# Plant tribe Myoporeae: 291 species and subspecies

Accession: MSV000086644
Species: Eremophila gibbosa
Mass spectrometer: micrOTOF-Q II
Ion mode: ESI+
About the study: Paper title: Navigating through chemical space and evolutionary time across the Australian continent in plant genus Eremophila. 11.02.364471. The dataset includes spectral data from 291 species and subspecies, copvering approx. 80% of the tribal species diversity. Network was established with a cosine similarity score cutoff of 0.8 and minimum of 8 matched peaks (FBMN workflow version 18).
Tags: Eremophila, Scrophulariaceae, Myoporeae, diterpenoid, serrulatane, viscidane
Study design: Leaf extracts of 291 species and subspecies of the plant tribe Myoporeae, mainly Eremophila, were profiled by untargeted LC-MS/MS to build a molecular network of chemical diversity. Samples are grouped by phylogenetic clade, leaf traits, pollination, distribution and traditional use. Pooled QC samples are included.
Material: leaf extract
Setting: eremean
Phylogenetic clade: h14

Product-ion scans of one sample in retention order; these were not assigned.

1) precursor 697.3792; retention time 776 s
331.189;100
313.180;30
349.199;25
332.194;24
275.129;18
314.202;10
257.116;7
350.210;7
189.053;6
329.205;6
295.173;5
331.316;5
270.192;5
188.237;4
347.787;4
351.204;4
644.327;4
333.200;4
203.077;4
662.372;4

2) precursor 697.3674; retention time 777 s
331.189;100
313.178;30
332.192;24
349.202;23
275.127;14
314.179;9
203.071;6
276.128;4
269.195;4
271.130;4
350.207;4
424.207;4
333.196;3

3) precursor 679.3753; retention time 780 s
331.188;100
313.181;59
275.126;40
332.194;23
349.200;21
314.183;18
276.131;11
257.119;11
641.346;10
624.328;9
679.383;8
271.124;7
642.359;7
331.318;7
660.371;6
661.391;6
213.131;6
428.255;5

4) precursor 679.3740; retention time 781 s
331.188;100
313.180;45
275.128;43
332.195;25
349.202;24
314.179;19
641.335;12
295.170;11
276.130;10
659.341;10
642.342;8
660.363;8
350.195;7
350.229;6
624.334;6
643.355;6
189.054;6
245.113;6
305.169;5
607.406;4
640.147;4
329.171;4

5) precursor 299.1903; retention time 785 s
281.192;100
239.142;39
225.124;28
238.135;14
282.192;13
226.133;10
256.145;9
69.067;9
211.110;9
240.140;9
197.103;8
117.073;7
281.322;7
227.108;6
157.100;6
83.082;6
155.083;5
212.117;5
143.088;5
195.084;5

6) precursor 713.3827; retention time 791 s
331.189;100
349.198;40
313.178;29
332.194;18
275.122;17
350.201;12
289.185;12
314.172;9
191.076;9
271.132;9
289.137;9
203.064;9
189.053;7
329.189;7
347.182;7
314.251;6
311.158;5
365.190;5
257.103;5
333.194;5

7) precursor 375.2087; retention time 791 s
95.048;100
293.184;65
201.128;52
315.201;51
83.049;49
297.191;38
302.184;36
292.203;30
133.101;24
269.267;24
95.111;22
358.238;21
163.142;20
199.111;18
203.072;18
203.141;18

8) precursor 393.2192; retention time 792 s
376.262;100
297.169;17
201.125;16
95.049;13
377.265;12
219.141;12
191.141;10
173.131;7
135.113;7
133.103;6
221.083;6
67.054;5
209.188;5
315.190;4
260.080;4
373.107;4

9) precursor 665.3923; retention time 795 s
315.195;100
189.055;61
203.070;57
191.071;34
259.133;31
333.204;29
316.197;21
245.117;14
177.053;13
231.103;11
205.084;11
190.059;8
334.216;8
297.185;8
204.074;7
217.084;7
145.065;5
125.131;5
192.072;5
271.207;4
111.118;4
159.077;4

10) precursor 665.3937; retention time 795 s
315.195;100
203.070;56
189.054;56
191.070;32
333.205;28
259.132;25
316.198;21
205.086;12
245.116;12
177.054;11
231.102;11
204.076;7
297.186;7
190.057;6
334.213;6
217.088;6
125.131;6
145.065;5
260.137;4
271.205;4
192.071;4
159.078;4

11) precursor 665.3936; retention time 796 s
315.195;100
203.070;58
189.055;57
191.070;32
333.206;28
259.133;24
316.200;19
245.119;14
205.085;12
177.055;11
231.102;9
297.184;7
204.074;6
217.085;6
334.211;6
190.058;6
145.066;5
260.137;4
271.206;4
125.133;4
159.081;3
192.072;3

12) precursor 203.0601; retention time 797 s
144.057;100
129.070;62
115.055;52
157.065;48
141.073;37
91.052;36
131.085;34
185.062;26
128.061;24
116.062;21
169.076;20
159.080;18
131.045;14
145.062;14
158.070;12
142.072;11
105.070;10
133.106;9
161.096;9
155.057;9
117.082;8
130.076;8

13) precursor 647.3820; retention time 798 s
191.070;100
315.198;41
205.087;36
297.184;21
611.374;18
245.113;15
245.173;13
259.132;12
203.073;10
192.075;9
255.171;9
217.083;9
231.108;9
593.356;8
594.360;7
190.063;7
111.119;6
225.130;6
612.381;6
189.061;6
177.049;6
206.092;5

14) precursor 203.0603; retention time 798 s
144.057;100
129.070;79
91.054;55
115.055;51
157.064;38
141.069;37
131.085;31
185.061;29
128.062;28
159.081;21
116.060;21
169.080;20
158.076;15
175.035;13
117.067;11
145.059;11
130.077;11
187.076;10
160.081;9
186.062;8
132.089;8
103.055;8

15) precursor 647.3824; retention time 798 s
191.069;100
315.194;50
205.085;20
203.068;17
297.183;17
192.071;13
245.121;13
271.202;10
611.356;9
231.105;9
259.130;8
255.170;8
317.200;8
69.069;8
298.187;7
612.382;7
219.103;7
189.060;7
593.352;7
177.059;6
123.115;6
109.100;6

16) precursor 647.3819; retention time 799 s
191.070;100
315.197;47
297.181;22
205.085;17
611.377;14
298.183;11
203.072;10
192.073;10
177.050;9
189.060;8
259.125;7
316.213;6
97.097;6
231.096;6
245.128;5
629.368;5
219.096;5
593.360;4
593.422;4
594.363;4
283.211;3
206.096;3

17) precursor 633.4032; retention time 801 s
615.403;100
283.206;94
616.412;39
227.142;25
159.080;25
559.342;23
597.402;19
284.209;16
473.267;15
173.097;13
213.123;10
560.338;10
228.143;9
598.401;8
455.261;7
617.409;7
597.483;7
161.095;7
157.067;7
187.115;7
491.294;6
201.123;6

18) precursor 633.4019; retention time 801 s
615.401;100
283.204;98
616.408;33
227.141;25
597.381;23
284.205;19
159.081;17
559.344;16
473.268;12
173.097;12
560.338;9
213.129;8
617.409;8
177.161;8
301.213;7
598.413;7
456.257;7
123.113;7
491.272;6
201.129;6
474.277;6
455.243;6

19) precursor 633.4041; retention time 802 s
283.206;100
615.406;97
616.412;47
227.142;28
159.080;26
597.395;23
284.211;21
473.268;19
559.343;16
598.394;11
491.288;10
617.404;9
560.353;7
455.251;7
213.130;6
177.162;6
157.065;5
123.118;5
474.270;5
541.335;5
201.131;5
245.152;5

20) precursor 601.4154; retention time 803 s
583.419;100
584.422;45
565.405;37
566.401;24
299.207;15
245.151;13
227.143;13
283.201;13
229.159;13
269.192;12
297.225;11
173.092;11
175.110;10
281.193;9
243.168;9
215.145;9
161.098;8
377.306;8
122.084;8
185.113;8
473.297;8
241.164;7

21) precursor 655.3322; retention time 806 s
331.188;100
349.196;33
332.198;18
313.176;15
271.134;15
289.138;14
331.279;10
350.206;8
203.068;7
314.179;6
257.113;6
448.381;5
619.315;4

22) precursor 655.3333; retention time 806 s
331.188;100
349.201;36
332.192;30
313.181;24
271.128;14
350.220;11
289.145;10
380.269;7
314.183;7
290.157;5
226.274;5

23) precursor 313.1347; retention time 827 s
217.047;100
69.069;37
213.052;37
95.085;34
239.068;30
173.059;29
257.082;28
253.122;27
83.013;26
159.042;25
231.061;22
243.069;21
203.068;19
227.072;17
218.052;17
211.077;15
253.086;12
295.134;12
229.079;10
199.074;10
254.120;9
185.059;9

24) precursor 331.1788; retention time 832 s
109.101;100
313.184;29
67.052;28
145.063;22
205.087;17
159.079;16
203.071;13
110.105;13
217.080;12
243.099;11
187.071;11
229.081;10
69.069;9
283.164;9
223.106;9
245.119;8
225.124;7
239.106;7
81.067;7
258.123;6
301.170;6
173.062;6

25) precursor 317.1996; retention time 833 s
143.085;100
187.074;55
157.098;21
128.060;13
131.085;11
144.091;11
215.105;11
69.069;11
188.075;9
201.085;8
129.073;8
145.096;8
173.065;8
189.089;7
175.072;7
169.063;7
149.063;6
204.095;6
71.095;5
203.079;5
83.086;5
142.076;5

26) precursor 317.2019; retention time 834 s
143.085;100
187.073;67
129.069;22
144.091;18
157.101;17
201.088;17
169.066;16
71.085;15
69.070;15
175.074;14
128.060;14
142.077;13
189.096;13
145.100;8
173.066;7
188.074;6
171.114;5
215.106;5
299.152;5
217.117;5
231.141;5
117.073;4

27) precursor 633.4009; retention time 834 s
187.075;100
299.198;38
281.190;20
188.081;14
189.093;14
201.091;13
175.073;12
243.137;11
300.204;11
317.206;9
203.105;7
215.106;7
143.091;5
69.070;5
229.121;4
97.097;4
208.138;4
176.080;3
244.148;3
205.086;3
169.065;3
173.057;3

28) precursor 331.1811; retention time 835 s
109.101;100
205.084;28
313.180;16
67.055;15
187.077;15
229.086;13
159.081;12
110.105;9
211.119;9
257.121;8
243.092;7
217.086;7
225.085;7
145.063;7
239.108;7
69.070;7
177.057;6
203.068;6
81.070;6
231.099;5
261.105;5
185.094;5

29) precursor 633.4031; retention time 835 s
187.075;100
299.199;45
175.075;22
189.091;17
243.133;14
188.079;13
281.191;12
201.088;10
143.084;9
203.105;8
317.205;8
300.205;7
282.190;4
243.174;3
219.093;3
271.117;3
157.098;3
229.125;3
368.690;3
204.106;3
318.214;2
205.081;2

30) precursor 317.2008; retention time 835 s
143.085;100
187.073;37
157.102;17
71.084;14
175.073;13
201.092;12
69.069;10
144.091;9
188.080;9
145.097;8
173.059;8
169.065;7
189.091;7
215.104;7
128.062;6
129.066;6
205.083;5
131.084;5
130.077;3
171.121;3
229.123;3
161.058;3

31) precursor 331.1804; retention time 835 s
109.101;100
67.055;15
205.088;15
229.086;11
313.178;10
257.113;9
243.101;7
187.078;7
239.106;6
228.074;6
110.107;6
230.095;6
217.087;6
231.101;5
83.083;5
199.110;4
201.091;4
314.186;4
215.069;4
225.096;4
81.072;4
258.123;4

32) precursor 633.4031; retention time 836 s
187.075;100
299.198;45
175.077;15
189.089;14
281.193;13
201.096;11
188.076;10
176.082;8
203.106;7
300.211;7
243.135;7
317.209;6
215.106;5
205.097;4
229.113;4
143.091;4
243.261;3
378.347;3
241.953;3
71.087;3
111.117;3
190.093;3

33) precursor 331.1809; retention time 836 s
109.101;100
67.054;17
205.085;15
313.180;10
229.084;10
159.081;10
110.104;10
243.100;9
187.077;9
83.087;7
231.100;7
95.085;6
81.069;6
228.074;6
257.118;5
145.063;5
230.088;5
217.090;5
223.098;5
183.085;5
239.108;5
215.066;4

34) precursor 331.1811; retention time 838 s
109.101;100
205.086;15
67.054;12
313.179;12
229.085;11
110.104;9
243.100;9
187.077;7
159.080;6
217.086;6
81.069;6
69.069;5
231.097;5
83.084;5
153.054;5
211.107;4
225.089;4
228.081;4
197.093;4
261.113;4
301.176;4
211.074;3

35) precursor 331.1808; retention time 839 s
109.101;100
205.086;20
67.055;20
313.180;15
229.087;10
243.098;9
110.104;8
187.074;8
81.069;8
159.083;8
231.101;6
228.075;5
177.054;5
83.085;5
301.179;4
217.087;4
225.089;4
261.115;4
211.113;3
199.073;3
79.053;3
171.076;3

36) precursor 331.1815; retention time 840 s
109.101;100
205.087;17
313.182;13
67.055;12
229.085;11
110.105;9
187.075;8
243.100;7
81.069;7
83.086;6
159.080;6
231.100;5
228.080;5
230.092;5
217.088;5
201.090;4
301.182;4
225.089;4
211.109;4
95.086;4
239.106;3
314.184;3

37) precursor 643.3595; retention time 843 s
313.180;100
314.183;27
329.169;14
221.076;8
311.157;6
205.081;6
312.176;6
331.186;6
257.164;6
176.170;5
219.062;5

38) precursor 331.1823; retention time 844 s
109.101;100
205.085;17
67.054;16
313.181;14
229.086;12
187.076;10
110.105;9
243.100;7
81.069;7
217.085;6
159.080;6
231.102;6
257.116;5
83.085;4
211.108;4
228.078;4
239.106;4
301.178;4
69.069;4
230.090;3
193.088;3
314.183;3

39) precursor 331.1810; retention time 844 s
109.101;100
205.085;17
67.054;15
313.179;14
229.084;10
110.104;9
187.074;8
243.102;7
159.079;7
217.086;6
81.070;5
228.079;5
231.100;5
83.085;4
211.109;4
301.179;4
257.117;4
261.112;4
199.077;4
95.086;3
230.089;3
197.096;3

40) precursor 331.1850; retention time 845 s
109.101;100
205.085;16
67.054;16
313.180;13
229.086;12
331.190;8
159.080;7
217.086;7
110.104;7
243.102;7
81.070;6
187.077;6
257.117;5
231.101;4
261.111;4
69.069;4
83.085;4
95.086;4
314.186;3
228.076;3
239.106;3
201.090;3

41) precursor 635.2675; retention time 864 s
287.091;100
331.188;41
349.200;23
288.094;21
271.156;12
313.181;11
332.195;8
167.037;6
380.249;5
269.200;5
289.098;5
147.056;5
311.159;4

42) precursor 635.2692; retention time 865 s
287.090;100
331.192;50
288.097;19
349.202;16
332.195;10
167.031;7
295.184;7
313.174;6
289.125;6
329.183;5
331.279;5
350.214;4
290.035;4
211.153;3
271.139;3

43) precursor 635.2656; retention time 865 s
287.091;100
331.188;33
288.089;21
349.208;19
313.181;9
332.195;8
127.113;6
272.136;5
350.209;5
314.177;4
352.267;4
311.163;4
213.129;3
333.183;3
215.055;3
349.307;3

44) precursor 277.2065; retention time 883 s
93.071;100
79.054;88
107.085;59
91.055;46
121.103;43
81.069;42
67.053;28
135.117;27
95.085;26
105.069;25
69.071;19
133.100;18
77.039;17
147.115;14
71.051;11
109.100;11
80.059;9
119.083;9
120.103;8
94.073;7
83.087;7
150.136;6

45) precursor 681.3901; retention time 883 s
663.390;100
331.190;80
664.387;37
313.183;36
349.201;31
297.182;25
665.393;22
332.192;21
315.197;18
191.069;17
189.048;12
646.379;12
275.132;11
645.395;10
203.077;10
316.208;9
255.135;9
269.191;9
349.250;8
259.135;7
276.132;7
229.110;7

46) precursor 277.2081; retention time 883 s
93.071;100
79.054;66
121.100;40
135.115;32
107.086;30
81.070;28
95.086;24
91.054;22
105.074;15
94.073;12
77.039;12
67.054;12
133.099;9
69.069;8
109.105;8
161.131;7
80.058;6
122.105;6
83.085;6
123.112;5
119.079;5
149.137;5

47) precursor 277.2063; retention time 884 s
93.069;100
79.054;59
121.102;29
107.084;28
135.118;22
81.070;21
91.055;15
105.070;15
77.040;14
67.054;14
95.085;13
94.073;9
69.070;9
133.101;7
149.133;7
83.084;6
109.102;5
129.072;4
97.102;4
136.117;4
105.042;4
97.062;4

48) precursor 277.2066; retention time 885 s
93.070;100
79.054;72
121.101;42
107.086;36
135.117;28
81.069;27
95.085;19
67.055;19
91.054;16
105.069;11
69.070;10
109.098;10
133.102;9
149.130;9
119.087;8
83.085;6
94.074;5
80.057;5
108.087;5
122.102;5
131.084;4
117.067;4

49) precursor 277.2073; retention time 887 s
93.070;100
79.054;66
107.086;46
135.119;39
91.055;34
121.100;34
95.085;25
81.070;25
67.054;23
133.103;14
69.070;13
119.083;11
83.086;11
105.070;10
109.097;9
149.130;9
77.039;9
94.073;8
80.057;6
123.077;5
122.103;4
136.118;4

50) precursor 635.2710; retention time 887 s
287.093;100
331.189;50
288.095;30
349.199;18
332.192;8
271.135;6
313.186;6
257.116;5
289.140;5
197.126;4

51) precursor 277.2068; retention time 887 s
93.070;100
79.053;60
107.086;44
81.070;38
121.101;36
91.055;26
135.116;25
67.055;18
109.099;13
95.087;13
77.039;12
133.101;12
119.088;10
69.070;10
149.133;7
94.073;6
105.069;6
83.090;5
108.086;5
147.123;4
65.070;4
143.086;4

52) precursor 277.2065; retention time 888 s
93.070;100
79.054;53
107.085;30
121.101;30
135.117;28
67.053;28
69.069;23
81.071;20
77.036;19
109.100;19
91.054;18
95.086;18
105.071;15
119.088;14
133.103;9
94.076;8
147.114;8
82.072;7
83.085;7
80.054;6
149.137;6
108.086;6

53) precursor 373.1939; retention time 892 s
257.119;100
213.129;30
239.104;30
258.115;20
258.163;6
214.128;5
317.147;5
199.126;5
211.107;4
240.104;4
243.097;4
157.074;4
171.080;4

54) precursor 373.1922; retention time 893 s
257.117;100
213.128;19
239.107;19
258.119;15
259.130;6
317.141;6
271.139;5
171.093;5
185.095;5
253.119;4
240.116;4
313.197;3
185.129;3
215.074;2

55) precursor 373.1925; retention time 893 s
257.117;100
213.126;44
239.106;23
258.121;19
317.141;15
214.133;11
171.083;9
157.065;5
240.107;5
257.241;5
185.101;4
215.074;3
258.200;3
271.140;3
215.117;2

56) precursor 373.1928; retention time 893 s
257.118;100
213.126;32
239.107;17
258.121;14
317.142;12
171.085;7
240.110;5
214.132;5
271.128;5
215.078;4
198.101;3
295.174;3
195.115;3
231.106;3
203.092;2
225.088;2
240.143;2
185.101;2
200.766;2

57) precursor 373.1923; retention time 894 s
257.118;100
213.128;30
239.105;23
258.121;22
214.130;6
317.139;4
211.116;4
295.178;4
318.135;4
157.065;3
240.107;3
171.084;3
259.135;3
271.140;2
313.181;2
243.107;2
215.066;2
185.094;2

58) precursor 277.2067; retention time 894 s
93.070;100
79.054;78
121.101;31
107.085;30
81.070;26
91.054;19
67.053;17
135.116;16
95.086;13
105.069;12
133.102;11
77.039;11
69.070;6
94.073;6
147.116;6
131.088;5
109.100;5
111.115;5
119.090;5
136.118;5
149.133;5
107.143;4

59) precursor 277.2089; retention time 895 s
93.070;100
79.054;70
107.086;42
121.102;35
91.054;26
95.084;25
67.055;23
135.117;22
77.037;21
105.069;18
81.069;17
94.077;11
83.085;11
149.132;9
109.101;9
119.085;8
69.069;7
80.058;7
143.084;7
108.091;6
71.049;5
122.099;5

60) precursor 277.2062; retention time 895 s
93.070;100
79.053;62
107.087;48
91.054;33
121.100;30
81.069;26
95.084;22
77.040;18
135.115;18
105.072;15
67.056;14
69.071;13
119.082;9
94.073;9
147.113;7
149.131;7
133.100;7
109.104;6
136.120;6
83.087;5
80.056;4
173.130;4
